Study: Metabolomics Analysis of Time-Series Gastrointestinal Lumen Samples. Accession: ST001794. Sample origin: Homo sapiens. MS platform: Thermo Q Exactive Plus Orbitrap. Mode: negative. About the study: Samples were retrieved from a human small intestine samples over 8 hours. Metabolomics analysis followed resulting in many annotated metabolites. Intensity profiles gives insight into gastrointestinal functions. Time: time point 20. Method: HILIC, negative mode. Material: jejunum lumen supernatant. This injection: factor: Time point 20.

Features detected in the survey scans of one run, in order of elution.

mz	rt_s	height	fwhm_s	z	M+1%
328.161	373	1.4e5	2	2	50
232.930	373	1.1e5	41	1	22
693.346	373	8.1e4	1	1	42
572.325	373	6.5e4	4	-	-
532.288	374	1.8e5	3	1	34
597.398	374	6.7e4	1	-	-
692.411	374	9.0e4	3	1	45
207.050	374	6.5e4	42	-	-
527.295	374	1.4e5	2	-	-
191.018	374	6.6e4	1	-	-
605.227	374	1.0e5	2	-	-
65.013	375	2.9e5	2	-	-
564.226	375	2.2e5	2	1	31
500.277	375	2.1e5	4	-	-
461.554	375	1.5e5	3	-	-
116.328	375	4.2e5	3	-	-
116.576	375	1.5e5	2	-	-
287.611	377	1.5e5	2	-	-
514.497	377	5.8e5	2	1	27
514.060	377	4.5e5	2	1	26
128.821	377	4.5e5	3	-	-
128.824	377	2.3e5	2	-	-
304.210	377	1.4e5	2	-	-
526.247	377	1.3e5	1	-	-
515.076	377	1.7e5	2	-	-
496.272	378	9.4e4	3	-	-
511.083	378	9.0e4	1	-	-
100.932	378	3.3e5	4	-	-
582.271	378	1.1e5	3	1	25
134.893	378	7.5e4	4	-	-
446.289	378	7.2e4	3	-	-
169.832	379	3.2e5	2	-	-
167.835	379	2.2e5	2	-	-
449.309	379	7.2e4	12	-	-
197.807	379	4.1e5	1	-	-
257.818	379	3.7e5	2	-	-
255.821	379	3.6e5	2	-	-
195.809	379	3.0e5	1	-	-
164.835	379	2.8e5	1	-	-
199.804	379	2.0e5	1	-	-
589.165	379	1.5e5	1	-	-
259.815	379	1.5e5	2	-	-
171.830	379	1.4e5	2	-	-
591.162	379	7.5e4	1	-	-
61.987	380	1.1e5	1	-	-
532.288	380	1.8e5	9	1	33
288.619	380	1.1e5	2	2	28
140.984	380	9.0e4	2	-	-
564.226	380	8.0e4	5	1	31
61.987	380	1.5e5	1	-	-
287.611	380	1.4e5	2	2	22
243.170	380	6.7e4	8	-	-
112.984	381	3.5e5	3	-	-
116.927	381	2.1e5	2	-	-
277.155	381	5.6e5	2	1	16
512.267	381	5.1e5	2	1	30
500.277	381	1.8e5	6	1	28
157.035	381	1.7e5	3	-	-
527.296	381	9.6e4	6	-	-
100.932	381	2.6e5	1	-	-
184.079	382	2.4e5	3	1	9
316.166	382	8.4e4	2	1	19
667.345	382	1.7e5	2	1	42
550.244	383	1.4e5	4	1	28
112.984	383	3.8e5	2	-	-
61.987	383	1.5e5	1	-	-
462.285	383	3.3e5	3	1	29
356.174	383	7.9e4	3	2	44
100.932	383	2.7e5	2	-	-
162.838	384	3.5e5	2	-	-
157.035	384	2.6e5	2	-	-
140.984	384	1.1e5	4	-	-
448.306	384	1.7e5	20	-	-
165.018	384	9.5e4	29	-	-
267.073	384	6.1e5	3	1	11
136.862	384	2.0e5	34	-	-
170.995	384	9.3e4	4	-	-
522.259	384	8.2e4	11	1	29
287.611	385	5.2e5	3	2	31
303.049	385	7.4e4	3	-	-
116.927	385	4.6e5	3	-	-
142.024	386	3.5e5	10	-	-
500.266	386	2.5e5	2	1	29
97.003	386	8.8e4	4	-	-
84.008	386	8.6e4	17	-	-
140.984	387	1.1e5	1	-	-
92.926	387	9.4e4	3	-	-
116.927	387	5.0e5	2	-	-
146.937	387	7.4e4	30	-	-
134.864	387	5.4e5	34	-	-
261.127	387	4.7e5	3	1	12
129.018	387	6.8e4	11	-	-
443.286	388	6.5e4	3	1	24
578.245	388	4.8e5	2	1	29
269.054	388	1.3e5	4	1	9
102.955	388	1.1e5	4	-	-
289.616	388	8.8e4	2	2	35
636.298	388	7.2e4	2	1	27
197.807	388	7.0e4	2	-	-
600.227	388	1.3e5	2	1	33
140.984	389	1.2e5	2	-	-
87.007	389	8.4e4	11	-	-
462.285	389	1.6e5	3	1	31
116.927	389	5.1e5	2	-	-
75.007	389	8.1e4	13	-	-
530.278	389	1.1e5	2	1	34
140.985	390	1.2e5	5	-	-
157.035	390	3.9e5	14	1	5
311.070	390	1.4e5	3	1	16
173.003	391	1.4e5	27	-	-
356.174	391	8.1e4	2	2	41
116.927	391	5.5e5	2	-	-
178.036	392	8.6e4	4	-	-
65.013	393	1.7e5	10	-	-
115.919	393	1.8e5	19	-	-
116.927	393	5.8e5	2	-	-
187.940	393	4.0e5	31	-	-
142.024	393	2.5e5	1	-	-
232.931	393	1.3e5	31	-	-
129.018	393	7.1e4	3	-	-
229.936	393	6.6e4	31	-	-
191.055	393	6.6e4	28	-	-
553.300	394	8.0e4	2	1	36
100.932	394	3.3e5	13	-	-
140.009	394	2.0e5	14	-	-
215.041	394	1.1e5	3	-	-
522.282	394	6.8e4	2	1	23
182.032	395	8.0e4	3	-	-
302.150	395	2.3e5	3	1	15
238.994	395	7.0e4	3	-	-
129.018	395	7.0e4	2	-	-
116.927	396	5.6e5	2	-	-
92.926	396	2.3e5	4	-	-
190.927	396	9.2e4	30	-	-
94.979	396	8.3e4	29	-	-
565.300	396	7.0e4	2	1	32
232.924	396	8.9e4	11	-	-
201.087	396	8.4e4	5	-	-
129.018	396	7.6e4	15	-	-
286.911	396	1.6e5	5	-	-
65.013	396	1.2e5	2	-	-
104.952	396	7.5e4	10	-	-
165.021	396	7.3e4	31	-	-
210.930	397	3.1e5	11	-	-
92.926	397	2.4e5	2	-	-
102.955	397	2.2e5	10	-	-
172.956	397	1.8e5	23	-	-
250.981	397	8.7e4	10	-	-
61.987	397	3.8e5	10	-	-
94.923	397	1.6e5	3	-	-
117.927	397	7.7e4	26	-	-
116.927	397	6.0e5	3	-	-
611.378	398	8.9e4	3	1	36
97.003	399	3.6e5	2	1	6
266.089	399	2.8e5	2	1	11
264.013	399	7.7e4	3	-	-
65.013	399	1.6e5	1	-	-
140.984	399	1.2e5	4	-	-
99.018	399	8.6e4	4	-	-
97.003	400	3.8e5	2	1	6
229.033	400	3.3e5	4	-	-
291.032	400	1.9e5	5	1	9
296.024	400	1.6e5	4	1	10
100.932	400	3.6e5	5	-	-
345.972	400	1.5e5	4	1	19
114.029	400	1.1e5	6	-	-
287.992	400	6.9e4	5	-	-
285.995	400	2.3e5	5	-	-
144.922	400	1.3e5	29	-	-
479.063	400	1.0e5	3	-	-
75.007	400	8.2e4	6	-	-
462.176	401	7.6e4	2	1	31
140.985	401	1.1e5	8	-	-
166.016	402	1.3e5	3	1	8
116.927	403	5.6e5	3	-	-
75.007	403	8.1e4	3	-	-
116.024	403	8.7e4	23	-	-
97.003	404	1.9e5	1	-	-
363.164	404	1.1e5	3	2	48
114.029	404	6.7e4	3	-	-
200.041	404	9.2e4	8	-	-
100.932	404	3.3e5	2	-	-
250.018	404	1.4e5	7	-	-
102.955	404	1.9e5	10	-	-
65.013	404	1.6e5	12	-	-
169.832	405	1.1e5	11	-	-
96.019	405	1.0e5	4	-	-
61.987	405	3.0e5	2	-	-
239.990	405	1.9e5	7	1	6
139.025	405	4.6e5	4	1	5
85.003	405	7.7e4	33	-	-
494.311	406	2.1e5	3	1	29
300.192	406	9.7e4	2	1	17
116.927	407	5.8e5	4	-	-
61.987	407	3.2e5	2	-	-
142.024	407	2.5e5	5	-	-
183.015	407	5.8e5	6	-	-
263.139	407	3.2e5	2	1	14
297.142	407	1.1e5	3	1	17
412.059	407	8.0e4	3	1	18
116.927	408	5.9e5	3	-	-
75.007	408	8.9e4	9	-	-
170.832	408	1.3e5	11	-	-
168.835	408	9.3e4	11	-	-
287.113	408	7.4e4	3	-	-
172.829	408	6.7e4	11	-	-
315.832	408	2.8e5	3	-	-
213.879	408	2.3e5	5	-	-
317.829	408	2.0e5	3	-	-
134.893	408	8.5e4	2	-	-
215.876	408	8.1e4	6	-	-
130.956	408	7.0e4	26	-	-
169.833	409	2.3e5	3	-	-
167.835	409	2.1e5	3	-	-
261.891	409	1.9e5	3	-	-
171.830	409	1.1e5	3	-	-
205.838	409	4.6e5	2	-	-
221.902	409	4.5e5	3	-	-
207.836	409	4.2e5	2	-	-
161.841	409	3.5e5	3	-	-
152.882	409	2.5e5	2	-	-
150.885	409	2.5e5	2	-	-
219.844	409	2.5e5	3	-	-
448.305	409	2.3e5	2	1	28
256.821	409	2.0e5	2	-	-
172.841	409	2.0e5	2	1	15
177.912	409	2.0e5	2	-	-
253.826	409	2.0e5	2	-	-
96.920	409	2.0e5	2	-	-
258.818	409	1.9e5	2	1	12
265.132	409	1.7e5	4	1	11
223.899	409	1.5e5	2	-	-
221.841	409	1.5e5	3	-	-
263.888	409	1.2e5	3	-	-
209.833	409	1.2e5	2	-	-
108.900	409	1.2e5	2	-	-
261.812	409	1.2e5	2	-	-
297.868	409	1.1e5	2	-	-
117.999	409	1.1e5	1	-	-
299.865	409	1.0e5	3	-	-
211.873	409	9.8e4	2	-	-
485.165	409	9.7e4	2	-	-
179.839	409	9.2e4	2	-	-
181.836	409	9.0e4	1	-	-
125.871	409	8.9e4	2	-	-
210.841	409	8.7e4	2	-	-
327.134	409	8.6e4	2	-	-
232.853	409	8.2e4	2	-	-
110.897	409	7.4e4	2	-	-
268.800	409	7.3e4	2	-	-
448.160	409	7.1e4	4	-	-
119.906	409	7.0e4	2	-	-
493.145	409	7.0e4	1	-	-
192.028	409	6.9e4	3	-	-
174.963	409	6.8e4	2	-	-
164.838	410	5.9e5	2	-	-
70.944	410	4.1e5	9	-	-
72.942	410	3.2e5	2	-	-
166.834	410	3.1e5	2	-	-
159.844	410	2.8e5	3	-	-
402.121	410	1.2e5	2	1	24
168.831	410	1.1e5	3	-	-
500.277	410	9.5e4	2	-	-
509.274	410	8.8e4	2	1	33
511.290	410	8.3e4	2	1	52
154.867	410	7.6e4	3	-	-
177.902	410	7.0e4	6	-	-
146.865	410	6.6e4	3	-	-
100.932	410	4.1e5	7	-	-
155.864	410	3.7e5	3	-	-
288.908	410	1.0e5	3	-	-
212.926	410	9.8e4	2	-	-
268.900	410	8.2e4	2	-	-
210.930	411	5.6e5	2	-	-
191.815	411	1.7e5	6	-	-
286.911	411	1.6e5	11	-	-
194.905	411	1.3e5	3	-	-
209.933	411	1.1e5	3	-	-
312.907	411	1.1e5	3	-	-
276.977	411	9.0e4	3	1	20
165.004	411	7.9e4	3	-	-
174.952	411	7.8e4	2	-	-
157.861	411	6.6e4	3	-	-
172.956	411	2.0e5	5	-	-
330.918	411	1.7e5	2	1	26
236.928	411	1.6e5	2	-	-
135.893	411	1.0e5	5	-	-
238.926	411	6.9e4	2	-	-
89.023	411	2.6e5	2	-	-
136.890	412	2.7e5	10	-	-
198.953	412	1.8e5	4	-	-
132.922	412	1.2e5	2	-	-
82.953	412	7.2e4	1	-	-
252.941	412	7.9e4	6	-	-
80.973	412	5.0e5	1	1	2
480.295	412	6.4e4	2	1	30
293.150	412	2.6e5	5	1	16
115.919	414	1.8e5	8	-	-
135.893	414	8.3e4	5	-	-
82.953	414	2.6e5	2	-	-
312.907	414	1.1e5	2	1	27
100.932	415	4.3e5	2	-	-
72.942	415	3.5e5	1	-	-
286.911	415	1.8e5	2	-	-
194.905	415	1.4e5	2	-	-
209.933	415	1.4e5	2	1	9
212.926	415	1.1e5	2	-	-
84.950	415	8.6e4	8	-	-
174.952	415	8.4e4	2	-	-
268.900	415	8.3e4	1	-	-
157.861	415	8.0e4	4	-	-
232.924	415	6.8e4	2	-	-
155.864	415	4.7e5	4	-	-
288.908	415	1.2e5	2	-	-
154.867	415	9.3e4	4	-	-
96.958	415	7.7e4	9	-	-
74.939	415	6.8e4	9	-	-
132.866	415	5.7e5	9	-	-
464.300	415	5.0e5	3	1	31
162.841	415	5.0e5	3	-	-
116.927	415	3.5e5	2	-	-
166.834	415	3.0e5	3	-	-
221.841	415	1.9e5	6	-	-
315.832	415	1.7e5	2	-	-
213.879	415	1.5e5	7	-	-
448.306	415	1.4e5	3	1	30
370.153	415	1.4e5	2	-	-
317.829	415	1.3e5	2	-	-
168.831	415	1.3e5	3	-	-
334.176	415	1.2e5	2	-	-
96.968	415	1.2e5	3	-	-
381.048	415	1.1e5	2	-	-
495.222	415	9.1e4	2	1	28
260.815	415	8.8e4	6	1	11
119.906	415	8.6e4	4	-	-
142.024	415	7.5e4	6	-	-
165.835	415	6.7e4	4	-	-
372.150	415	6.7e4	2	-	-
161.841	416	3.4e5	4	-	-
256.821	416	3.0e5	5	1	28
219.844	416	2.9e5	6	-	-
96.921	416	2.5e5	6	-	-
158.845	416	2.4e5	8	1	8
253.826	416	2.3e5	6	-	-
159.844	416	2.2e5	4	-	-
448.160	416	2.1e5	2	1	21
261.812	416	1.8e5	5	-	-
183.015	416	1.6e5	7	-	-
169.833	416	1.5e5	4	-	-
167.835	416	1.2e5	4	-	-
171.830	416	8.2e4	4	-	-
232.853	416	8.1e4	2	-	-
391.198	416	7.7e4	2	-	-
163.896	416	7.3e4	3	-	-
209.833	416	1.9e5	3	-	-
152.882	416	1.8e5	4	-	-
125.872	416	1.2e5	3	-	-
157.035	416	9.3e4	7	-	-
127.869	416	7.6e4	4	-	-
205.838	417	5.6e5	3	-	-
207.836	417	5.1e5	3	-	-
116.002	417	2.3e5	2	-	-
150.885	417	1.8e5	4	-	-
179.839	417	1.5e5	3	-	-
117.999	417	1.2e5	3	-	-
504.222	417	1.1e5	2	1	28
161.848	417	7.3e4	3	-	-
163.845	417	7.2e4	3	-	-
213.870	417	6.7e4	3	-	-
174.838	417	2.5e5	3	-	-
172.841	417	2.4e5	4	-	-
210.841	417	1.0e5	3	-	-
211.873	417	9.7e4	3	-	-
123.900	417	9.0e4	9	-	-
176.835	417	8.1e4	4	-	-
208.844	417	6.7e4	4	-	-
154.879	417	6.5e4	5	-	-
221.902	417	5.4e5	6	-	-
116.927	417	3.5e5	1	-	-
177.912	417	2.1e5	6	-	-
223.899	417	1.8e5	7	-	-
173.003	417	1.2e5	8	-	-
191.055	417	9.3e4	8	-	-
87.007	417	8.4e4	36	-	-
179.909	417	6.8e4	6	-	-
270.797	417	6.8e4	3	-	-
268.800	417	9.8e4	4	-	-
89.023	418	4.3e5	6	-	-
193.814	418	3.2e5	4	-	-
239.990	418	1.1e5	5	-	-
96.019	418	7.8e4	6	-	-
215.876	418	7.2e4	5	-	-
139.025	418	2.0e5	6	-	-
75.007	418	1.3e5	4	-	-
318.999	418	1.1e5	3	-	-
239.058	418	9.3e4	2	-	-
320.996	418	8.3e4	3	-	-
342.166	419	2.5e5	2	1	20
261.040	419	2.0e5	2	1	9
261.891	419	1.8e5	7	-	-
